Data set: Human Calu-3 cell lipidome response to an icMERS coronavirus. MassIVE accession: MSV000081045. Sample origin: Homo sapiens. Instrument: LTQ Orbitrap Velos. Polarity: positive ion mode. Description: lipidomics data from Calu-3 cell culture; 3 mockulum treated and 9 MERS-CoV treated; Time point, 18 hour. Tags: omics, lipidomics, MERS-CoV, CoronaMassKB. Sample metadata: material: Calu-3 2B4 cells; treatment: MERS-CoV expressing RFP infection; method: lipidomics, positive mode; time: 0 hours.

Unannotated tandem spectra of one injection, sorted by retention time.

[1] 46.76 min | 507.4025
283.0389; 0.207
285.0327; 0.079
409.3714; 0.076
419.2051; 0.097
447.3790; 0.164
448.3789; 0.114
449.8061; 0.128
451.3390; 0.151
489.4530; 1.000
490.4271; 0.167

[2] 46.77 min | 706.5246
184.0726; 1.000
185.0763; 0.233
186.0770; 0.111

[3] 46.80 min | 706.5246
183.9756; 1.000
184.9737; 0.235
185.9565; 0.101

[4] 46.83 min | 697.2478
250.2519; 0.200
251.2556; 0.042
262.2517; 1.000
263.2551; 0.244
272.2568; 0.046
280.2624; 0.086
514.4559; 0.051
516.4753; 0.105
517.4778; 0.052
585.2932; 0.042

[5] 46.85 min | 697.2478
262.2003; 0.085
516.4919; 1.000
517.5430; 0.663
518.5638; 0.139
534.4990; 0.440
535.5026; 0.251
599.6093; 0.080
638.5641; 0.137
641.3632; 0.343
679.7031; 0.079

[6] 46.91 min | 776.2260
184.0725; 1.000
185.0759; 0.062
223.0632; 0.090
266.9977; 0.080
281.0498; 0.144
285.0086; 0.071
299.0610; 0.071
341.0164; 0.142
355.0682; 0.380
359.0267; 0.072

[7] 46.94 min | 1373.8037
702.1586; 0.272
725.6462; 0.206
844.4468; 0.223
1070.4092; 0.247
1237.4303; 0.272
1244.8495; 0.216
1289.6326; 0.212
1292.1486; 0.227
1333.7455; 0.239
1355.8762; 1.000

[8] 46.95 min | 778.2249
183.9962; 0.690
355.0432; 0.126
371.0965; 0.154
429.0904; 0.120
431.0941; 0.143
447.1661; 0.163
503.1262; 0.150
504.1631; 0.153
505.1149; 0.394
743.1301; 1.000

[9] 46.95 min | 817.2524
104.1047; 0.057
133.0863; 0.067
184.0725; 1.000
283.0197; 0.127
303.6828; 0.063
305.8625; 0.057
378.0902; 0.062
378.8690; 0.058
479.8583; 0.058
527.6979; 0.060

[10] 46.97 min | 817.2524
184.0186; 0.634
283.1012; 0.313
461.4053; 0.220
632.7778; 0.499
743.6265; 0.278
757.7023; 0.411
758.4811; 0.304
798.9832; 0.564
799.7253; 1.000
800.7194; 0.912

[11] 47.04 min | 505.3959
281.1973; 0.927
282.1120; 0.395
283.1917; 0.462
401.4756; 0.440
417.2574; 0.760
433.5320; 0.277
445.3936; 0.870
461.5455; 0.377
488.5260; 1.000
496.7228; 0.627

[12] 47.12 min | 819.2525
184.0909; 0.155
194.9707; 0.161
634.6711; 0.629
647.5859; 1.000
721.7919; 0.132
759.6678; 0.108
790.6171; 0.123
800.9324; 0.148
801.7350; 0.276
802.6770; 0.114

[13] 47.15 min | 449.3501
85.0521; 0.304
99.0047; 0.184
141.0671; 0.696
142.0796; 0.625
289.2450; 0.355
290.1711; 0.877
291.1400; 1.000
308.2025; 0.226
309.1858; 0.204
431.4286; 0.206

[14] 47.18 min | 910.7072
283.2613; 0.403
628.4509; 0.599
648.5641; 0.458
650.6727; 0.951
651.6758; 0.437
726.6873; 1.000
826.6714; 0.546
834.1371; 0.412
893.7903; 0.418
901.7040; 0.470

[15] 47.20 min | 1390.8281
512.3817; 0.397
644.3602; 0.325
706.5873; 0.700
855.3737; 0.307
876.2936; 0.635
905.4878; 0.503
1043.2063; 0.428
1087.9648; 0.334
1137.6212; 1.000
1343.4500; 0.544

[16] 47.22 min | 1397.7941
550.1717; 0.103
552.1866; 0.087
696.2294; 0.170
697.2330; 0.128
723.5549; 0.108
884.6038; 0.092
885.6058; 0.203
1250.7363; 0.651
1251.7395; 0.289
1397.7941; 1.000

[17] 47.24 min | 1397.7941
696.3835; 0.218
1250.8633; 1.000
1251.8800; 0.623
1252.8696; 0.228

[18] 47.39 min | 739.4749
155.0098; 0.161
184.0726; 1.000
185.0768; 0.099
211.0346; 0.092
227.1999; 0.278
228.2029; 0.254
229.2067; 0.093
255.2305; 0.166
256.2350; 0.197
257.2352; 0.053

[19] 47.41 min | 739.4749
183.9924; 0.476
227.2184; 0.318
375.3530; 0.319
376.3659; 0.281
641.7270; 0.388
666.6951; 0.358
679.7552; 0.297
680.5465; 0.497
709.8663; 0.399
721.5848; 1.000

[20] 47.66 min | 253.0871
108.9258; 0.299
116.9676; 0.285
132.9630; 0.204
138.1275; 0.182
168.9835; 1.000
195.0364; 0.283
196.1689; 0.835
211.0305; 0.159
235.2164; 0.182
236.2004; 0.298

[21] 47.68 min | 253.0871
109.0476; 0.054
138.1402; 0.112
169.1236; 0.085
193.0463; 0.499
194.9914; 0.679
196.1627; 0.147
211.0023; 0.571
225.2861; 0.056
235.1535; 1.000
236.2664; 0.218

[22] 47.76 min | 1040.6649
536.5662; 0.366
554.6395; 0.067
698.7122; 0.074
860.6844; 0.133
878.6852; 0.083
955.6832; 0.213
956.4248; 0.073
980.8403; 0.061
1021.4272; 0.095
1022.8064; 1.000

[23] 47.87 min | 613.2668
239.1545; 0.494
269.1780; 0.036
327.2821; 0.684
339.9899; 0.233
594.4014; 0.039
596.0856; 1.000

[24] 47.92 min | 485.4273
171.0045; 0.316
189.0160; 0.263
201.2274; 0.216
300.3219; 0.264
329.1721; 0.674
330.1749; 0.887
331.1749; 0.219
343.1832; 0.537
344.1889; 1.000
429.2533; 0.810

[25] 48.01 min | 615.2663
239.1955; 0.354
240.2447; 0.089
241.3007; 0.096
327.2885; 0.289
328.3234; 0.268
340.0803; 0.050
341.0182; 0.075
342.0031; 0.153
596.5265; 0.073
598.1117; 1.000

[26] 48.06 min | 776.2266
146.9813; 0.549
184.0726; 0.843
185.0760; 0.075
285.2421; 0.099
571.4697; 0.148
572.4719; 0.086
593.4509; 1.000
594.4550; 0.497
717.4436; 0.156
718.4472; 0.078

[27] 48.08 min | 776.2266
372.1175; 0.058
429.2334; 0.060
430.1576; 0.073
503.2525; 0.069
504.1681; 0.137
593.5427; 0.140
594.5152; 0.079
717.5307; 1.000
718.5302; 0.503
742.1339; 0.304

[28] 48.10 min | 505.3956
280.9556; 0.118
283.0700; 0.172
407.3283; 0.154
445.4059; 0.130
447.3678; 0.203
449.3713; 0.141
469.5302; 0.115
487.4173; 1.000
488.4107; 0.234
497.0357; 0.271

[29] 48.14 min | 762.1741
184.0046; 0.337
185.0098; 0.055
577.6791; 0.041
621.5842; 0.061
655.1708; 0.182
711.1617; 0.054
727.1182; 0.192
744.0004; 0.150
745.1060; 1.000
745.7269; 0.038

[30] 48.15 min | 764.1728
183.9650; 0.065
623.6141; 0.038
657.1564; 0.139
713.1983; 0.045
729.0377; 0.200
745.9113; 0.086
747.0602; 1.000

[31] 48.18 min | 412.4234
170.9567; 0.073
217.1527; 0.070
218.0432; 0.073
301.1935; 0.467
352.3593; 0.196
354.3879; 0.079
376.4135; 0.108
377.4281; 0.172
394.3809; 1.000
395.3331; 0.625

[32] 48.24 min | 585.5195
203.1201; 0.047
269.1916; 0.210
271.2610; 0.034
281.2679; 0.043
287.3312; 0.041
473.3530; 0.095
529.3630; 1.000
567.6439; 0.044

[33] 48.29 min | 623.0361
147.0651; 0.167
149.0444; 0.257
221.0843; 0.036
400.9826; 0.107
460.9492; 0.079
534.9678; 1.000

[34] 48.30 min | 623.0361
322.0510; 0.081
401.0621; 0.137
460.9908; 0.076
535.0291; 1.000
536.0216; 0.179
563.5731; 0.039
567.5027; 0.048
604.6289; 0.102
605.5491; 0.151
606.4069; 0.116

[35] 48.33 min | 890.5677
268.9803; 0.032
286.9891; 1.000
287.9926; 0.159
305.0004; 0.033
803.5492; 0.111

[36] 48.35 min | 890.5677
286.9159; 1.000
287.9613; 0.102
631.2677; 0.043
705.6230; 0.068
803.6177; 0.246
805.6485; 0.046
831.0818; 0.094
832.4672; 0.045
872.7245; 0.117
873.7209; 0.064

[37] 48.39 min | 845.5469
461.3151; 0.047
505.2587; 0.149
559.3112; 0.045
585.5262; 1.000
660.6362; 0.117
827.6724; 0.069

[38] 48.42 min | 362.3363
109.0742; 0.169
280.8874; 0.170
302.3401; 0.312
306.2547; 0.225
325.3427; 0.275
329.2219; 0.149
334.2856; 0.470
343.3265; 0.256
344.2549; 0.942
345.2469; 1.000

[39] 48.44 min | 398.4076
147.1414; 0.052
199.1530; 0.090
271.1607; 0.051
273.2034; 0.048
299.1234; 0.949
310.3557; 0.050
338.3442; 0.100
368.7360; 0.070
380.4373; 1.000
381.3746; 0.401

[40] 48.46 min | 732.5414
184.0214; 1.000
185.0121; 0.225
186.0128; 0.103

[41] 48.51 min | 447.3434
85.0657; 0.206
99.0687; 0.171
141.0236; 0.713
148.9394; 0.176
289.0830; 1.000
307.1565; 0.309

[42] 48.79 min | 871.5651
184.0726; 0.262
261.0356; 0.128
283.0179; 1.000
295.2411; 0.088
313.2528; 0.170
343.2647; 0.087
369.2812; 0.102
505.2345; 0.129
589.5151; 0.126
611.5399; 0.563

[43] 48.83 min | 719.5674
183.9897; 1.000
185.0668; 0.030
701.5918; 0.193
719.5745; 0.068

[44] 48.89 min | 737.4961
183.9680; 0.780
185.0042; 0.275
482.4680; 0.698
483.4451; 0.959
596.5363; 0.592
639.4598; 0.435
677.5642; 0.392
679.6133; 0.496
718.7661; 0.313
719.5708; 1.000

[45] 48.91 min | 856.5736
184.0255; 1.000
185.0124; 0.168
185.9833; 0.083
551.4979; 0.036
671.7663; 0.052
769.6241; 0.092
796.6491; 0.041
797.8193; 0.046
838.7690; 0.085
839.6464; 0.063

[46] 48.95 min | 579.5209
239.1964; 0.432
240.1897; 0.351
247.2288; 0.166
248.2101; 0.201
265.2073; 0.876
266.2246; 1.000
267.2183; 0.160
321.2909; 0.216
322.2897; 0.300
504.5356; 0.192

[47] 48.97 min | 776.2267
183.9496; 0.247
355.0814; 0.256
371.0747; 0.424
429.0582; 0.281
445.0547; 0.285
503.0747; 0.524
519.1216; 0.301
591.5687; 0.313
717.5085; 0.424
741.0507; 1.000

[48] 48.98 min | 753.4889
146.9813; 1.000
147.9853; 0.043
184.0727; 0.955
185.0764; 0.094
547.4682; 0.235
548.4729; 0.341
569.4517; 0.412
570.4549; 0.669
693.4417; 0.121
694.4463; 0.180

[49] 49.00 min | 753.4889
184.0151; 0.054
569.4877; 0.049
570.5113; 0.186
693.5073; 0.260
694.5087; 1.000
735.6002; 0.050
736.5110; 0.034

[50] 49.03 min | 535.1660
109.1004; 0.168
175.9529; 0.086
336.9052; 0.102
350.3977; 0.121
393.7964; 0.100
413.2896; 0.118
423.1700; 0.293
453.4822; 0.101
479.2338; 1.000
480.7628; 0.121

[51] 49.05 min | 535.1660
461.3585; 0.056
476.6751; 0.052
477.4207; 0.049
479.1978; 0.415
489.5321; 0.057
493.5108; 0.048
499.5796; 0.083
516.6669; 0.293
517.4266; 1.000
518.3862; 0.224

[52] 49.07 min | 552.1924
239.1692; 0.171
470.4953; 0.189
492.4705; 0.084
494.5105; 0.075
495.3634; 0.120
496.3309; 0.334
517.3784; 0.122
533.5292; 0.547
534.7618; 1.000
535.5277; 0.884

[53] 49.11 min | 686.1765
184.0829; 0.380
431.1646; 0.234
545.5110; 0.146
586.5915; 0.339
626.5535; 0.435
627.6056; 0.391
651.3412; 0.394
667.6909; 0.140
668.6124; 0.821
669.3551; 1.000

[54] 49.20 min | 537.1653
264.2423; 0.099
282.2387; 0.088
313.3167; 0.059
477.4220; 0.058
479.3116; 0.098
481.3827; 0.092
504.1567; 0.158
506.5983; 0.102
519.5514; 1.000
520.3017; 0.384

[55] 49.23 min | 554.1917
101.0596; 0.411
111.0448; 0.339
160.2088; 0.406
197.0104; 0.320
242.2684; 0.311
296.3292; 1.000
298.2730; 0.823
299.0497; 0.332
413.8673; 0.326
536.5394; 0.611

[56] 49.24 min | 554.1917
282.2562; 0.076
313.2583; 0.570
314.2228; 0.119
441.4290; 0.112
496.4976; 0.192
518.6043; 0.093
519.3981; 0.083
535.5759; 0.244
536.6804; 1.000
537.5080; 0.343

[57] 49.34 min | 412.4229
217.0064; 0.085
218.0364; 0.084
300.3568; 0.382
301.2409; 0.445
338.3615; 0.212
352.4320; 0.203
367.4364; 0.107
370.3633; 0.159
394.4819; 1.000
395.3660; 0.514

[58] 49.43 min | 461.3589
85.0595; 0.322
99.0321; 0.390
113.1026; 0.079
141.0166; 0.692
148.9125; 0.129
155.0155; 0.635
289.0519; 1.000
303.0587; 0.941
307.1183; 0.332
321.1636; 0.275

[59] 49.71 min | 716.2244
184.0727; 1.000
223.0629; 0.105
237.0785; 0.492
266.9981; 0.125
281.0499; 0.222
285.0089; 0.138
341.0165; 0.445
355.0685; 0.832
359.0272; 0.184
429.0871; 0.127

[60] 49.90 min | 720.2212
183.9889; 1.000
185.0135; 0.190
431.1089; 0.105
432.1300; 0.062
433.1003; 0.084
447.1585; 0.059
449.1431; 0.051
670.2577; 0.043
671.1807; 0.192
685.1628; 0.122
